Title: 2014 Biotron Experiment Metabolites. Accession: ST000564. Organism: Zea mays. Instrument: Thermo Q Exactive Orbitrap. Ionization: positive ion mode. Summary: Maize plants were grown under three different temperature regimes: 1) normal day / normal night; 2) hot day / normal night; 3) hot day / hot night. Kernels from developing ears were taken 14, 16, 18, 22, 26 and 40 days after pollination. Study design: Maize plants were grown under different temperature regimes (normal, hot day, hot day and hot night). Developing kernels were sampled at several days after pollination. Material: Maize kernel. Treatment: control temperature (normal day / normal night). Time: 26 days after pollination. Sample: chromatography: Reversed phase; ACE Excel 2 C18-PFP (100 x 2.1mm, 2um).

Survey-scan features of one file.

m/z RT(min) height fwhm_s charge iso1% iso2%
99.0144 9.68 1.2e5 5 - - -
249.1122 9.68 8.6e4 3 - - -
70.0132 9.69 2.9e5 2 - - -
242.1308 9.69 9.9e4 8 - - -
82.0197 9.70 1.0e5 3 - - -
70.0132 9.70 3.1e5 3 - - -
89.5073 9.72 1.2e6 7 - - -
123.5507 9.72 1.0e5 6 - - -
102.0616 9.73 3.0e5 5 - - -
102.0126 9.73 1.3e5 4 - - -
102.0456 9.73 3.0e5 5 - - -
82.0228 9.74 3.6e5 2 - - -
89.5072 9.76 1.2e6 1 - - -
141.0718 9.76 1.5e5 247 - - -
112.5201 9.76 8.9e4 5 - - -
102.0129 9.77 1.4e5 7 - - -
102.0573 9.78 9.8e4 3 - - -
70.0132 9.78 3.1e5 4 - - -
102.0620 9.78 3.1e5 7 - - -
265.1885 9.78 1.0e5 4 - - -
82.0197 9.79 1.0e5 6 - - -
427.2670 9.79 1.0e5 4 - - -
126.0057 9.79 8.7e4 40 - - -
89.5072 9.80 1.1e6 2 - - -
220.1310 9.80 5.1e5 4 1 12 -
102.0609 9.80 2.6e5 2 - - -
82.0228 9.80 3.9e5 4 - - -
198.1489 9.80 2.1e5 5 - - -
102.0560 9.81 1.3e5 11 - - -
83.5176 9.82 1.5e5 7 - - -
224.0119 9.82 8.9e4 245 - - -
122.5439 9.82 8.4e4 3 - - -
89.5072 9.83 1.2e6 3 - - -
91.0282 9.83 4.9e5 4 - - -
70.0132 9.83 3.2e5 2 - - -
102.0233 9.84 3.2e5 12 - - -
147.0624 9.85 5.1e5 16 - - -
102.0120 9.85 1.2e5 5 - - -
112.5201 9.85 9.4e4 7 - - -
99.0560 9.85 6.8e5 5 - - -
